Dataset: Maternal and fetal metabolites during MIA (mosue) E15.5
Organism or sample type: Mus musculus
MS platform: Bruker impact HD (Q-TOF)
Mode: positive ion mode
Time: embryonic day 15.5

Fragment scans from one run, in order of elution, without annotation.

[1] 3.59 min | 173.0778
**above 40% of base peak** 173.0776
**10-40%** 131.9292, 132.0046
**below 10%** 104.0060, 110.9732, 130.9603, 132.9585, 148.9771, 149.9387, 154.9655, 167.9695

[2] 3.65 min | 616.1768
**above 40% of base peak** 557.1627, 616.1775
**10-40%** 497.1409, 498.1524, 558.1654, 614.1815
**below 10%** 104.0531, 148.0610, 150.0075, 173.0898, 184.0706, 297.1516, 472.8088, 484.1417, 499.1560, 500.1699, 564.2853, 565.9749

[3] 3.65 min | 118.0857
**above 40% of base peak** 118.0852
**below 10%** 90.8914

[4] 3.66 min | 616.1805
**above 40% of base peak** 557.1639, 616.1783
**10-40%** 498.1501, 499.1575, 558.1658, 614.1888
**below 10%** 129.1010, 151.0324, 173.1370, 239.1250, 300.0519, 445.1686, 455.0517, 483.1244, 483.2810, 496.1521, 519.3445, 555.1758

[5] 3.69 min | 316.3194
**above 40% of base peak** 316.3165
**10-40%** 106.0878
**below 10%** 93.0667, 134.9958, 149.0586, 173.0348, 221.9800, 225.0965, 231.9896, 238.9332, 249.0968, 253.9216, 279.1706, 283.9329, 291.8791

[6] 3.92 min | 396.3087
**above 40% of base peak** 396.3099
**10-40%** 85.0273, 109.0972, 335.2125
**below 10%** 81.0681, 86.0310, 144.1057, 146.9583, 155.1039, 165.0872, 195.0996, 245.0779, 295.1315, 311.0986, 340.0851, 343.9855, 355.1014, 391.2658

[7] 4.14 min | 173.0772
**above 40% of base peak** 173.0780
**10-40%** 119.0160
**below 10%** 81.0704, 90.8915, 108.0642, 113.9451, 119.0843, 129.9523, 131.9274, 133.9262, 146.0638, 151.9387, 167.9741

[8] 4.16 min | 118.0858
**above 40% of base peak** 118.0848
**10-40%** 74.9336

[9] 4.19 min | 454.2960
**above 40% of base peak** 313.2731
**10-40%** 109.1006, 131.9725, 140.9965, 171.0780, 171.9267, 184.0734, 198.9633, 290.1115, 354.2336, 361.1357, 395.7215, 402.9640, 404.9315, 421.1730, 448.1534
**below 10%** 144.0116, 235.0610

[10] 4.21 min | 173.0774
**above 40% of base peak** 173.0779
**below 10%** 98.9923, 131.9229, 139.0157, 145.0753, 149.9417, 153.9656, 154.0934

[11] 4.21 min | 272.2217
**above 40% of base peak** 90.0531
**10-40%** 142.9475, 172.0749, 190.8850, 194.0495, 208.1201, 232.0165
**below 10%** 153.1203, 167.0112, 175.1485, 183.1769, 210.0418, 215.0996, 229.0010, 235.2040, 236.2122

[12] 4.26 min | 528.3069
**above 40% of base peak** 528.3119
**10-40%** 88.0371, 105.0688, 109.1042, 171.1102, 173.9578, 176.9744, 177.0886, 203.0514, 274.9357, 387.2953, 388.2849, 415.7838, 419.1754, 449.2231, 450.2042, 488.1440, 510.2862

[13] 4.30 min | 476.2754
**above 40% of base peak** 433.2352, 476.2772
**10-40%** 313.2726, 415.2250
**below 10%** 118.9184, 120.9654, 137.0538, 220.1076, 226.0826, 275.2691, 281.1763, 308.9670, 331.9453, 408.2167, 410.4165, 417.0935, 419.1949, 434.2318

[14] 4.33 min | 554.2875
**above 40% of base peak** 413.2697, 554.2884
**10-40%** 414.2740, 538.5044, 552.2740
**below 10%** 91.0552, 120.9650, 129.0764, 133.0994, 137.1037, 145.1040, 158.0551, 227.2035, 397.1950, 415.2964, 518.3414, 521.0019, 528.9972

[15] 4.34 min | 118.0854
**above 40% of base peak** 118.0844
**below 10%** 116.9654, 117.0715

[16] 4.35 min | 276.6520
**above 40% of base peak** 123.1157, 131.0018, 179.0705, 221.1315, 226.9490, 247.1147, 249.0050, 258.0387, 264.9611, 266.9713, 267.9053, 268.0996, 268.1470
**10-40%** 104.1075, 117.0718, 140.9832, 228.9721, 234.9767

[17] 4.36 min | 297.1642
**above 40% of base peak** 127.1508, 172.9920, 184.0704, 196.9274, 214.9396, 239.2337, 240.0980, 252.9577, 256.0001, 268.1491, 284.1367, 285.1432
**10-40%** 85.1023, 178.1319, 193.0236, 209.9324, 277.1593, 282.0028

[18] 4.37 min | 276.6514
**above 40% of base peak** 86.1004, 119.0393, 163.1127, 184.0712, 198.9650, 207.1361, 273.0147
**10-40%** 81.0700, 95.0867, 138.9388, 153.0065, 159.9507, 185.0708, 186.9290, 194.9358, 243.1108, 258.0406, 267.8404

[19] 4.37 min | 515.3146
**above 40% of base peak** 104.1062, 459.2472, 515.3151
**10-40%** 313.2697, 460.2519, 478.3313
**below 10%** 140.0697, 146.9795, 180.9571, 184.0724, 212.0520, 240.0990, 277.0517, 359.1813, 449.1929, 463.7522, 485.7769, 496.3405

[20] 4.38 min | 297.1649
**above 40% of base peak** 85.1005, 104.1043, 125.1393, 184.0812, 196.9331, 210.9703, 214.9336, 228.9731, 231.9024, 240.0992, 257.0042, 263.1426, 275.8614, 276.1337, 279.2267, 281.0359, 283.8649, 293.1432

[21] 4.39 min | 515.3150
**above 40% of base peak** 104.1076, 459.2449, 515.3099
**10-40%** 146.9841, 460.2528
**below 10%** 83.0490, 121.0687, 162.9442, 296.9392, 313.2725, 342.3476, 372.9866, 382.0906, 424.0992, 426.7456, 459.1885, 471.1743, 498.3671

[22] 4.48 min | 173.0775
**above 40% of base peak** 173.0783
**10-40%** 126.9721, 153.0167
**below 10%** 125.9641, 131.9249, 132.9557, 143.9753, 150.0127, 153.9546, 167.9498

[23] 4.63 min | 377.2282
**above 40% of base peak** 184.0726, 377.2288
**10-40%** 86.0974, 125.0008, 132.9943, 137.1032
**below 10%** 104.1065, 135.0049, 154.1343, 163.0150, 167.0408, 186.1270, 221.0588, 296.0804, 325.7229, 336.1080, 356.7141, 368.7118

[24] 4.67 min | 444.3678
**above 40% of base peak** 444.3660
**10-40%** 85.0290
**below 10%** 111.1162, 136.9759, 144.1032, 145.0447, 215.1208, 255.1625, 290.2143, 299.1888, 315.1855, 321.2036, 340.0385, 367.2586, 367.2859, 403.2300, 441.1669, 442.3923

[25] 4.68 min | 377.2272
**above 40% of base peak** 184.0723, 377.2250
**10-40%** 109.1025, 194.9982, 250.8996, 251.0268, 260.1155, 269.0410, 352.1458
**below 10%** 123.0784, 124.9984, 151.1147, 182.0963, 186.0804, 252.0899, 261.0346, 286.9824, 296.8517

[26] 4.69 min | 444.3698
**above 40% of base peak** 444.3698
**10-40%** 85.0280, 427.3090
**below 10%** 123.9568, 136.9460, 144.0992, 209.1142, 316.1766, 345.0945, 357.2488, 362.6989, 377.1877, 382.8699, 398.7617, 408.7784, 421.9587, 441.3441, 442.3444

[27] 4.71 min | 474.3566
**above 40% of base peak** 474.3589
**10-40%** 105.0676, 129.0452, 233.1867, 234.1944, 304.1620, 424.0322, 451.1638
**below 10%** 81.0711, 169.0135, 185.1311, 189.0431, 209.0096, 270.0068, 397.0948, 412.2052, 419.2468, 437.5151

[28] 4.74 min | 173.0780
**above 40% of base peak** 173.0793
**below 10%** 81.9892, 130.0199, 131.9345, 144.9624, 148.9427, 149.9416

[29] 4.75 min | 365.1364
**above 40% of base peak** 365.1402
**10-40%** 129.0506, 131.0906
**below 10%** 99.1183, 109.9268, 114.0394, 136.0620, 179.0060, 194.9518, 209.8607, 222.9671, 225.8161, 255.2715, 289.9424, 292.1021, 321.1057, 327.0202, 363.0714

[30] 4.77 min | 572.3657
**above 40% of base peak** 184.0733, 572.3690
**10-40%** 104.1081, 389.3059, 554.3766
**below 10%** 86.0950, 124.9985, 129.0470, 185.0750, 211.1309, 258.1098, 297.2698, 401.1620, 474.7682, 483.1006, 507.8402, 508.5610, 528.5046

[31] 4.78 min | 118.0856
**above 40% of base peak** 118.0850
**10-40%** 112.9503

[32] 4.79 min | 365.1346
**above 40% of base peak** 365.1358
**10-40%** 119.0931, 196.0627, 245.2280, 271.0815, 338.0977
**below 10%** 88.0380, 140.0037, 159.1152, 164.8653, 213.9395, 248.0143, 254.9539, 275.8231, 285.8417, 296.8908, 321.8977, 337.3799

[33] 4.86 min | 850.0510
**above 40% of base peak** 807.9972, 850.0571
**10-40%** 187.0766, 299.9314, 808.9982
**below 10%** 86.0970, 134.1007, 222.9653, 245.9373, 378.1989, 543.2810, 550.2168, 563.9647, 590.7077, 615.1611, 802.3599, 844.1276, 846.1625

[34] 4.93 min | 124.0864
**above 40% of base peak** 124.0853
**10-40%** 113.9544
**below 10%** 102.9561

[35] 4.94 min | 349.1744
**above 40% of base peak** 349.1762
**below 10%** 150.9647, 154.1191, 184.0741, 201.9734, 207.0102, 210.0744, 234.9194, 252.8707, 255.2111, 264.9523, 268.9390, 287.1508, 302.9037, 303.1503, 339.8496, 347.2551

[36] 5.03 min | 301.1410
**above 40% of base peak** 301.1437
**10-40%** 184.0876, 200.8774, 235.8680, 258.9468, 265.2481, 282.2675, 299.2511
**below 10%** 113.0266, 159.0629, 190.9668, 194.0093, 208.9572, 271.0459, 274.8723, 282.8003, 294.9579

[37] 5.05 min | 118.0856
**above 40% of base peak** 118.0855
**below 10%** 107.0177

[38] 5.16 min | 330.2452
**above 40% of base peak** 330.2453
**10-40%** 162.9044, 207.1194
**below 10%** 159.0292, 168.0181, 181.0239, 203.0614, 211.0425, 226.2492, 230.0438, 237.9169, 238.9300, 240.1001, 241.1018, 247.9254, 285.2939, 313.2218, 314.2268

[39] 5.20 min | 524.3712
**above 40% of base peak** 184.0725, 524.3744
**10-40%** 125.0000, 185.0751, 339.2925, 341.3041, 507.4878
**below 10%** 97.1020, 147.0792, 162.0182, 200.9800, 377.0732, 381.3067, 385.1363, 409.2494, 459.2318, 514.7731, 522.3801

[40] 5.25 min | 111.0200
**above 40% of base peak** 88.0247, 96.0102, 97.0074, 100.0116
**10-40%** 87.0021, 87.0259, 88.0033, 89.0016, 99.0146, 106.0133, 109.0253

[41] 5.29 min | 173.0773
**above 40% of base peak** 173.0769
**10-40%** 126.9715
**below 10%** 84.9362, 124.9959, 125.9607, 126.9202, 130.0567, 131.9234, 133.9296, 137.9646, 149.9371, 155.9676

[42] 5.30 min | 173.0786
**above 40% of base peak** 173.0782
**below 10%** 90.9023, 131.0031, 133.9278, 137.1650, 149.9363, 151.9603, 154.9679

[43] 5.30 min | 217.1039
**above 40% of base peak** 217.1055
**10-40%** 153.9419, 194.9718
**below 10%** 80.0041, 133.9295, 133.9725, 169.9940, 172.0626, 194.9900

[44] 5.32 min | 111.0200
**above 40% of base peak** 87.0048, 88.0037, 96.0089
**10-40%** 97.0097, 99.0126, 100.0131, 106.0142, 107.0171, 109.0187

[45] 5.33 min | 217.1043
**above 40% of base peak** 217.1072
**10-40%** 151.9392, 205.0740
**below 10%** 133.9256, 145.9525, 173.9859, 176.9723, 176.9894, 188.8240, 192.8695

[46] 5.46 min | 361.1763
**above 40% of base peak** 361.1768
**10-40%** 136.9362, 142.0284, 175.1484, 277.1525, 320.1548, 329.1261
**below 10%** 121.1040, 125.0218, 163.0763, 177.0120, 250.2626, 329.1539, 340.7170

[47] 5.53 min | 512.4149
**above 40% of base peak** 327.2004
**10-40%** 89.0583, 133.0832, 151.9804, 177.1193, 206.9226, 239.1483, 268.1418, 361.2419, 383.9213, 412.8096, 413.7348, 429.9258, 439.2867, 468.3802, 494.9879, 510.3332, 510.7859

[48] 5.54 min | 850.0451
**above 40% of base peak** 807.9994
**10-40%** 248.9161, 809.0086, 850.0326
**below 10%** 163.0233, 184.0736, 199.1503, 300.9366, 340.9208, 489.2980, 518.0142, 585.3202, 644.7057, 655.9634, 675.9855, 807.9341, 810.7039, 847.6686

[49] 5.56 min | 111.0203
**above 40% of base peak** 87.0045, 96.0095, 106.0144, 109.0196
**10-40%** 83.9975, 92.0511, 97.0950, 99.0132, 100.0146, 111.0194

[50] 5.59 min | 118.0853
**above 40% of base peak** 118.0854
**below 10%** 115.0504

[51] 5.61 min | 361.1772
**above 40% of base peak** 361.1743
**10-40%** 101.0997, 136.0574, 247.8814, 324.1286, 328.3933, 339.0097, 340.1977
**below 10%** 163.0750, 174.8784, 226.9323, 246.8784, 252.8922, 260.9617, 269.9013, 312.9666, 326.6542, 330.1700

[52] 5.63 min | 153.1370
**above 40% of base peak** 153.1383
**below 10%** 113.0723

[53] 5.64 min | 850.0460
**above 40% of base peak** 808.0067, 850.0479
**10-40%** 184.0707, 200.9819, 245.9363, 543.9561, 675.9597, 809.0056
**below 10%** 129.1022, 147.0436, 275.0671, 292.9248, 346.0019, 379.0701, 429.9566, 464.7196, 488.4829, 739.0269

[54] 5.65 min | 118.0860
**above 40% of base peak** 118.0847
**below 10%** 91.0564

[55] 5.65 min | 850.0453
**above 40% of base peak** 807.9952, 850.0504
**10-40%** 675.9820, 808.9957
**below 10%** 188.1338, 230.1164, 232.9196, 235.1082, 310.1375, 348.1887, 363.2937, 386.7720, 449.9715, 506.5162, 543.9618, 564.9805, 693.9864, 750.4451

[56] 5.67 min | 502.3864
**above 40% of base peak** 502.3889
**10-40%** 175.1514, 365.1026, 397.8809, 437.1530
**below 10%** 129.0928, 132.0798, 191.0821, 265.2661, 276.9427, 302.1419, 315.8969, 319.8164, 358.2001, 410.7993, 446.8724, 447.8048, 484.2819

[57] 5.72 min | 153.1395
**above 40% of base peak** 153.1386
**10-40%** 153.1108
**below 10%** 152.0752, 152.9077, 153.0606

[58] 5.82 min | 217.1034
**above 40% of base peak** 217.1022
**10-40%** 133.9291
**below 10%** 192.9965, 193.0887, 193.8736, 194.8779, 194.9529, 205.0519, 210.9865

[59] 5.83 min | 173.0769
**above 40% of base peak** 173.0800
**10-40%** 132.9678
**below 10%** 101.9428, 104.9425, 113.9588, 131.9699, 157.1025

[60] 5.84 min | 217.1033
**above 40% of base peak** 217.1061
**10-40%** 135.9118, 149.0130, 176.1157, 211.9280, 211.9752
**below 10%** 116.9705, 132.9578, 176.0192
